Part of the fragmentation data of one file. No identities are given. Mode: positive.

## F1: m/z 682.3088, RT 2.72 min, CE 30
strong (>30%): 136.062 268.104

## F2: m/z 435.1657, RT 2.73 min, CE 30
strong (>30%): 136.062 268.104
medium (5-30%): 168.069

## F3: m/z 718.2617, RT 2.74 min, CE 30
strong (>30%): 136.062 268.104
weak (<5%): 209.202 577.517

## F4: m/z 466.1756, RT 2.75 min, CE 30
strong (>30%): 337.023 393.086 449.149
medium (5-30%): 57.071 83.050 163.016
weak (<5%): 52.030 56.896 57.003 62.992 66.083 68.973 89.947 139.909 228.940 447.659

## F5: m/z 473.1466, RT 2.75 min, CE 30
strong (>30%): 409.175 473.146

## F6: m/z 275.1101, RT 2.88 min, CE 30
strong (>30%): 275.110
weak (<5%): 64.029 71.080 265.031 265.969

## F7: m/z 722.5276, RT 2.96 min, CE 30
strong (>30%): 60.081 495.265 663.452
medium (5-30%): 75.895 132.001 140.012 240.132 243.936 260.941 327.077 383.140 418.057 439.203 531.162 551.325 607.388 614.233 722.524

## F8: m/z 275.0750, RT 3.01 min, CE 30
strong (>30%): 159.028
medium (5-30%): 275.075

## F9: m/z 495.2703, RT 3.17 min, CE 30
strong (>30%): 477.260
medium (5-30%): 67.020 106.993 135.081 189.866 191.943 233.013 281.073 417.759 488.365 489.344

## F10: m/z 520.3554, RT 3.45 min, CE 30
strong (>30%): 81.900 95.936 153.910 160.083 220.896 228.161 251.047 279.987 333.172 363.170 387.400 421.970 475.295 494.026 520.353

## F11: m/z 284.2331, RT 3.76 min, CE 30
strong (>30%): 136.062
medium (5-30%): 71.013 266.088

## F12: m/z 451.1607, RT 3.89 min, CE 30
strong (>30%): 136.062 284.098
medium (5-30%): 168.069 266.088
weak (<5%): 209.205

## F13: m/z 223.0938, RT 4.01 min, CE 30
strong (>30%): 112.051

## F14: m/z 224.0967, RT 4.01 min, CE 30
strong (>30%): 112.051 113.054
medium (5-30%): 113.048 224.095
weak (<5%): 58.066 155.974 177.956

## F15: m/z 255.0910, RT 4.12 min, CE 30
strong (>30%): 60.081 125.017 152.028 211.101 255.091
medium (5-30%): 67.042 168.023
weak (<5%): 58.066 141.011 168.069 178.007 196.017 222.057 231.989 237.080

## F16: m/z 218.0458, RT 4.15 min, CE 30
strong (>30%): 218.046
weak (<5%): 114.092

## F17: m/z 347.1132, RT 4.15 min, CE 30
strong (>30%): 152.057
weak (<5%): 153.041 196.064

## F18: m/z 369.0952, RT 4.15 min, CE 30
strong (>30%): 174.039 218.046
medium (5-30%): 303.496
weak (<5%): 50.879 52.992 57.227 61.866 65.581 65.684 71.456 75.666 83.412 84.173 100.817 120.782 128.346 214.379 241.543 303.642

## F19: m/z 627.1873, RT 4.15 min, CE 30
strong (>30%): 174.039 325.088

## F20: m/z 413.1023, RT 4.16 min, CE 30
strong (>30%): 218.046

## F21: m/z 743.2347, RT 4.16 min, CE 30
strong (>30%): 174.039 290.086 441.135
medium (5-30%): 325.088

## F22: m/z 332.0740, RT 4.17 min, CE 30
strong (>30%): 332.073
medium (5-30%): 54.940 68.976 78.907 94.963 96.037 201.990 224.940 265.815

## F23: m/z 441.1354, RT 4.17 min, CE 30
strong (>30%): 174.039 290.086

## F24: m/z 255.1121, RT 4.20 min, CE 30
strong (>30%): 88.051 168.069

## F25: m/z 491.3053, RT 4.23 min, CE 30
strong (>30%): 140.068 257.147
medium (5-30%): 72.948 116.100 166.967 258.187 293.026 422.286

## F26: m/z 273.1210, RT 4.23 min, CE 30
strong (>30%): 156.042
weak (<5%): 74.097

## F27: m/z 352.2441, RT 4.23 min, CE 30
strong (>30%): 118.086 235.165
weak (<5%): 190.016 209.204 247.074 262.098

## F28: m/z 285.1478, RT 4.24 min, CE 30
strong (>30%): 118.086
weak (<5%): 79.983 110.845 130.870

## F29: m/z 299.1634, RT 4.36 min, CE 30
strong (>30%): 168.069
weak (<5%): 123.011

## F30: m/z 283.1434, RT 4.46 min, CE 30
strong (>30%): 116.082
medium (5-30%): 98.072

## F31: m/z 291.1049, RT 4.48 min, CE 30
strong (>30%): 291.105
weak (<5%): 96.960 157.814 170.081 231.282

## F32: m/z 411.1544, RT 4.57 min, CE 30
strong (>30%): 112.051
medium (5-30%): 168.069 244.092

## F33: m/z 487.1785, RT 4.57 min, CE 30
strong (>30%): 112.051
medium (5-30%): 244.092 481.818
weak (<5%): 425.828

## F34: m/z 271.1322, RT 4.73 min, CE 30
strong (>30%): 168.069
medium (5-30%): 58.066 104.071
weak (<5%): 123.011

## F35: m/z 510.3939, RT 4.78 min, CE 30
strong (>30%): 70.066 296.295 325.321
medium (5-30%): 58.066 88.076 168.069 343.332
weak (<5%): 326.306

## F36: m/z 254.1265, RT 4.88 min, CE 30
strong (>30%): 254.126
medium (5-30%): 61.055 90.916 154.074

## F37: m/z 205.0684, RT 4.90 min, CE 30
strong (>30%): 205.068
weak (<5%): 55.057 58.066 60.990 70.898 102.044 111.929 125.909 149.023 150.010

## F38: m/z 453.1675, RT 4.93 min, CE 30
strong (>30%): 453.167
medium (5-30%): 326.045
weak (<5%): 50.904 53.936 62.933 66.928 101.032 155.049 285.087 289.720 320.739 341.028 368.397 442.668

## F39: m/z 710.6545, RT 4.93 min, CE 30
strong (>30%): 122.925 206.886 290.847
medium (5-30%): 458.770
weak (<5%): 228.005 323.751 374.808 544.893

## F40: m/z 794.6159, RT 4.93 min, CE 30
strong (>30%): 122.925 206.886 290.847 458.770
medium (5-30%): 374.809 542.730
weak (<5%): 135.055 195.878 269.200 310.084 319.248 323.142 438.202 478.805 573.102
